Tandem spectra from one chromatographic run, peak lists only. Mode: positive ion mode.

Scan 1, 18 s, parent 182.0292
WEAK, <8%: 56.9426	80.9452	84.9596	90.9475	95.0855	97.9687	101.9496	105.0334	108.9583	114.9650	131.9538	137.9711	154.9904	156.9973	158.0166	161.0101	175.0078	176.9805 | MEDIUM, 8-33%: 72.9373	116.9661	130.9819	141.9585	144.9974	159.9689	160.0135 | STRONG, >33%: 113.9636	131.9742	159.0130

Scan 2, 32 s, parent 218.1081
WEAK, <8%: 72.0450	84.9604	87.0446	128.9519	153.9385	158.0821	176.9351	177.9681	190.9550	194.9841	201.1346	213.9571	214.9529 | MEDIUM, 8-33%: 172.9534	176.9737	195.9434	196.9429	200.1281	212.9539	218.1076 | STRONG, >33%: 194.9435

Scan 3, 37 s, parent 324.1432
WEAK, <8%: 57.0707	77.9328	166.1138	192.1041	206.1204	235.1180 | MEDIUM, 8-33%: 216.1042	261.9133	263.1489	280.1582 | STRONG, >33%: 164.1091	234.1159	262.1428

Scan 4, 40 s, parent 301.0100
WEAK, <8%: 53.9990	107.0610	135.9652	227.9616	237.9096	261.9131	278.8985 | MEDIUM, 8-33%: 185.0849	186.0902	204.0356	222.0652	223.0555 | STRONG, >33%: 221.0587

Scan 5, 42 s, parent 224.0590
WEAK, <8%: 107.0612	113.9638	114.9493	132.9595	141.9601	156.9856	159.0795	159.9693	161.9458	161.9705	162.0087	169.0653	176.9831	178.9591	188.0974	199.9994	201.9451	201.9757	206.9503 | MEDIUM, 8-33%: 108.0683	155.9746	177.9562	184.9697	185.0823	187.0939	200.9725 | STRONG, >33%: 186.0899	224.0589

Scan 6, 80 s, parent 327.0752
WEAK, <8%: 232.0660	245.8966	264.9058	298.1662	327.0795 | MEDIUM, 8-33%: 134.0477	149.0721	248.1257	281.9188	286.9245 | STRONG, >33%: 247.1186	263.9044

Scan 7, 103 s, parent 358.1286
WEAK, <8%: 58.0658	92.0715	95.0862	144.8267	285.1034	315.1454 | MEDIUM, 8-33%: 212.1048	286.1087 | STRONG, >33%: 211.0989	314.1433

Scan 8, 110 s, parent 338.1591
WEAK, <8%: 76.9393	163.0907	243.9215	248.1322 | MEDIUM, 8-33%: 165.1125	297.8789	312.0886	321.1550 | STRONG, >33%: 164.1094	315.8853	320.1490	338.1600

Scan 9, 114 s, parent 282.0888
WEAK, <8%: 65.0389	68.0497	93.0525	95.0603	110.0495	110.0600	122.0712	126.0943	156.0111	157.0148	176.0170	188.0276	204.0438	208.0419	213.1132	214.1167	215.1191 | MEDIUM, 8-33%: 92.0493	108.0443	109.0477	125.0906	159.0102	205.0469	207.0425 | STRONG, >33%: 124.0870	158.0065	206.0388	282.0892

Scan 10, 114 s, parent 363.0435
WEAK, <8%: 57.0704	84.0744	84.9121	84.9605	85.0768	108.0447	124.0886	149.0247	180.0469	198.0574	271.0900	279.0921	317.0444	323.0571	335.0107	336.0556	344.0579	355.0613 | MEDIUM, 8-33%: 208.0394	226.0496	354.0615 | STRONG, >33%: 335.0472	353.0587	363.0430

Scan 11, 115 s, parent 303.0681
MEDIUM, 8-33%: 91.9267	106.8532	106.9842	174.0669	226.0290	228.0245	237.9988	253.8840	281.9191 | STRONG, >33%: 146.0690	147.0736	226.8976	263.9089

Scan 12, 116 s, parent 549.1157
WEAK, <8%: 92.0493	108.0443	157.0148	174.0221	205.0469	213.1132	281.0865 | MEDIUM, 8-33%: 124.0869	156.0112	280.0929 | STRONG, >33%: 204.0437	279.0901

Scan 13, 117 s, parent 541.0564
WEAK, <8%: 68.0497	110.0599	116.0276	157.0148	158.0066	272.0334	273.0268 | MEDIUM, 8-33%: 92.0493	108.0443 | STRONG, >33%: 156.0112	271.0310

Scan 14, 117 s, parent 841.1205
WEAK, <8%: 146.0688	226.0291	292.9672	292.9824	294.0151	295.0142	301.0396	303.0685 | MEDIUM, 8-33%: 302.0747 | STRONG, >33%: 293.0128	301.0718

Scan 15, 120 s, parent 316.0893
WEAK, <8%: 70.0063	92.0501	116.0286	157.0153	168.1162	170.0169	232.9311	250.9429	272.0366	272.0924	290.1058	301.8586 | MEDIUM, 8-33%: 108.0444	225.1056 | STRONG, >33%: 156.0113	271.0315

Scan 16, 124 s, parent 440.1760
WEAK, <8%: 60.0077	91.9263	107.8768	135.1053	151.1009	152.1088	162.0925	225.1038	225.1405	226.1480	253.1339	255.1506	269.1311	286.1354	300.0964	305.1091 | MEDIUM, 8-33%: 254.1447 | STRONG, >33%: 440.1751

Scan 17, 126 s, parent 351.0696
WEAK, <8%: 97.9633	149.9339	150.9578	154.9660	174.1004	200.0427	206.0905	246.2668	259.2154 | STRONG, >33%: 173.0972	205.0845	351.0692

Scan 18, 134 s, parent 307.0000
WEAK, <8%: 107.0170	180.9102	271.0864	280.8296 | STRONG, >33%: 307.0017

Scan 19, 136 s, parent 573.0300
WEAK, <8%: 68.0502	93.0535	106.0537	109.0476	110.0612	132.0137	286.9726	286.9878	289.0137 | MEDIUM, 8-33%: 92.0493	108.0443	157.0148	158.0090	285.0201	286.0225	288.0195 | STRONG, >33%: 156.0113	287.0169

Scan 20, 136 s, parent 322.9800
WEAK, <8%: 62.9106	82.9570	94.0658	106.0535	164.8884	206.1030	239.0714	255.0802	259.0519 | MEDIUM, 8-33%: 72.9846	92.0502	93.0574	130.0184	206.1206	303.9927 | STRONG, >33%: 108.0444	156.0113	285.0192	307.0017	312.9980

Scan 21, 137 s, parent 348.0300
WEAK, <8%: 306.9524 | MEDIUM, 8-33%: 308.0046	308.9984 | STRONG, >33%: 307.0017

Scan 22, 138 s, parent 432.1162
WEAK, <8%: 122.0974	253.1345	255.1468	287.1367 | MEDIUM, 8-33%: 254.1409	286.1300 | STRONG, >33%: 432.1161

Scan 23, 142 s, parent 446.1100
WEAK, <8%: 89.8915	225.1409	253.1357	264.8476	269.1317 | MEDIUM, 8-33%: 254.1445	286.1358 | STRONG, >33%: 446.1041

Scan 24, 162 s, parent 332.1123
MEDIUM, 8-33%: 57.0709	194.1199	201.1164	248.9511	272.0942 | STRONG, >33%: 290.1029	332.1114

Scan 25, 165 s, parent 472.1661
WEAK, <8%: 56.9846	59.9029	151.1008	162.0923	226.1464	269.1302	285.1248	444.1795	445.1764 | MEDIUM, 8-33%: 225.1420	253.1368	254.1430 | STRONG, >33%: 472.1647

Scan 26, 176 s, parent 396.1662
WEAK, <8%: 128.8815	153.0821	177.8931	267.8683 | MEDIUM, 8-33%: 222.1162	250.1091	272.0924	300.0901	301.8752	302.6870	311.0827	318.0983	378.1573 | STRONG, >33%: 204.1046	364.1449	396.1654

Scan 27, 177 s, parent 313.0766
WEAK, <8%: 65.0387	68.0497	110.0599	127.0500	154.0607	155.0689	158.0815	159.0101	173.0581	174.0621	218.0229	219.0253	230.0798	231.0835	247.1084 | MEDIUM, 8-33%: 92.0493	93.0525	109.0477	220.0175	245.1026	246.1059 | STRONG, >33%: 108.0442	156.0112	156.0766	157.0147	157.0806	158.0065	313.0767

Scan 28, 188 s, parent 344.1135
WEAK, <8%: 112.1005	129.8837	184.0742	184.9592	201.9812	212.9516	230.0251	235.9695	237.9716	264.2691	270.0798	286.9273	298.0742	316.0478	318.0905	327.1953 | MEDIUM, 8-33%: 194.9407	217.9560	317.0841 | STRONG, >33%: 316.0806

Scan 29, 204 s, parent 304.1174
WEAK, <8%: 172.0494	204.2366	208.8858	212.9536	215.0966	217.9594	226.8960	230.0836	253.8835	256.0975	258.0869	262.9241	276.1260	281.9194 | MEDIUM, 8-33%: 194.9432	216.1052	244.0994	259.1154	263.9088 | STRONG, >33%: 258.1118	304.1171

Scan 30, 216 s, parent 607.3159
WEAK, <8%: 66.0060	85.9718	91.0549	105.0704	117.0711	134.8567	191.0875	234.1397	278.1620	313.0259	319.3160 | MEDIUM, 8-33%: 233.1317	279.1923 | STRONG, >33%: 278.1895

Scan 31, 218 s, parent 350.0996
WEAK, <8%: 101.0605	112.1095	179.0715	197.7679	334.1089 | STRONG, >33%: 350.0994

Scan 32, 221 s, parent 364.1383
WEAK, <8%: 110.8899	190.1244	191.2311	224.9406	317.9939	318.1366 | MEDIUM, 8-33%: 206.9313	217.1113	219.1226	346.1341 | STRONG, >33%: 218.1172

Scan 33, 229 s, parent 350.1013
WEAK, <8%: 83.0019	90.9774	173.8405	175.1587	244.1231 | STRONG, >33%: 350.0992

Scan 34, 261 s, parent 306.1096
WEAK, <8%: 75.8871	82.9958	192.9144	225.9148	241.1530 | MEDIUM, 8-33%: 202.8985	238.9201	243.9256	255.8833 | STRONG, >33%: 220.9060	306.1090

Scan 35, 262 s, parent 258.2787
WEAK, <8%: 72.0816	234.9543 | MEDIUM, 8-33%: 57.0705	172.9553	207.8776	213.9713	225.8891	235.8733 | STRONG, >33%: 258.2782

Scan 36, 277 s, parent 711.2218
WEAK, <8%: 298.0734	317.0877	328.0850	334.0952	346.0956	360.0752	370.0591	371.0627	388.0703	400.0953	417.1046	439.1176	711.2220 | MEDIUM, 8-33%: 316.0849	399.0941	416.1013 | STRONG, >33%: 398.0909

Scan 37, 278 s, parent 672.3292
WEAK, <8%: 270.1063	286.0619	287.1099	314.1030 | MEDIUM, 8-33%: 269.0994	315.1410 | STRONG, >33%: 268.0961	286.1065	314.1375

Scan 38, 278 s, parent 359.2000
WEAK, <8%: 270.1016	315.1414	320.1469 | MEDIUM, 8-33%: 269.0996	287.1098	314.1378 | STRONG, >33%: 268.0962	286.1066

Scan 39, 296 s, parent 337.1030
MEDIUM, 8-33%: 95.0865	309.0942	315.8906 | STRONG, >33%: 308.0940

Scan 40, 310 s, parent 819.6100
WEAK, <8%: 57.0703	60.0814	67.0547	71.0863	81.0705	85.1018	104.1078	124.9997	184.0506	186.0779 | MEDIUM, 8-33%: 86.0963	146.9817	185.0770 | STRONG, >33%: 184.0733

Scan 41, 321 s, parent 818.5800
WEAK, <8%: 57.0339	57.0703	60.0812	71.0732	71.0857	85.1010	87.0996	104.1070	124.9997	186.0778 | MEDIUM, 8-33%: 86.0964	146.9818	185.0769 | STRONG, >33%: 184.0733

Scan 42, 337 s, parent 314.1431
WEAK, <8%: 81.0704	268.0559	286.0772	314.1419 | MEDIUM, 8-33%: 269.0990	287.1096 | STRONG, >33%: 268.0960	286.1063

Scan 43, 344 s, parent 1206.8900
WEAK, <8%: 50.0056	51.0721	57.0709	67.0549	69.0705	71.0861	81.0705	95.0865	97.1018	143.8624	166.9797	185.0785	222.1125	1121.3757 | STRONG, >33%: 86.0964	146.9817	184.0733

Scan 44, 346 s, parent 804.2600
WEAK, <8%: 57.0702	67.0551	69.0707	71.0737	71.0860	81.0700	91.0578	93.0700	95.0856	107.0533	109.1012	121.1026	125.0013	181.0713	185.0773	223.0640	225.0463	239.0801	311.0967	312.1030	601.5342	623.5002	747.4945 | MEDIUM, 8-33%: 86.0964	146.9818	184.0735	238.0798 | STRONG, >33%: 237.0791

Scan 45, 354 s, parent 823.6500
WEAK, <8%: 57.0705	60.0816	71.0860	81.0706	87.1003	104.1079	124.9999	185.0769	186.0800	640.6015	641.6172	764.6018	765.6110 | MEDIUM, 8-33%: 86.0964	146.9818 | STRONG, >33%: 184.0734

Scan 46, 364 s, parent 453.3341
WEAK, <8%: 51.0563	80.9413	188.8884	265.9873	340.2130	413.2706 | MEDIUM, 8-33%: 188.0414 | STRONG, >33%: 187.0366

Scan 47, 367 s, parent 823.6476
WEAK, <8%: 60.0816	81.0707	87.1006	104.1074	124.9998	162.9575	184.0511	185.0771	640.6093	641.6121	764.6061 | MEDIUM, 8-33%: 86.0964	146.9819 | STRONG, >33%: 184.0734

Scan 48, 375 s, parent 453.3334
WEAK, <8%: 89.0606	187.0130 | MEDIUM, 8-33%: 188.0398	453.3339 | STRONG, >33%: 187.0366

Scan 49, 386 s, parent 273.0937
WEAK, <8%: 87.0446 | STRONG, >33%: 273.0939

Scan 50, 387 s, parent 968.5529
WEAK, <8%: 57.0706	67.0549	70.8983	71.0735	71.0864	81.0708	130.9249	184.0757	222.8675	552.8351	650.5211	847.4472 | MEDIUM, 8-33%: 649.5283 | STRONG, >33%: 86.0973	146.9818

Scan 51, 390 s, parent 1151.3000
WEAK, <8%: 92.0574	149.0468	225.0462	226.0468	430.0974	447.3514 | MEDIUM, 8-33%: 73.0469	93.0550	146.9821	167.0555	184.0734	239.0988	285.0092	286.0138	287.0065	299.0598	300.0671	301.0638	355.0706	356.0717	357.0679	358.0734	359.0331	360.0280	361.0335	362.0324	431.0972 | STRONG, >33%: 91.0573

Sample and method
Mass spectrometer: Q Exactive
Preparation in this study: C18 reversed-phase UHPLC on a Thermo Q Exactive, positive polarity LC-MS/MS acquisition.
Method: C18 RP-UHPLC, positive mode, Q Exactive
Run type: standard
Title: ONR HumanStudy
Tags: Sleep
Accession: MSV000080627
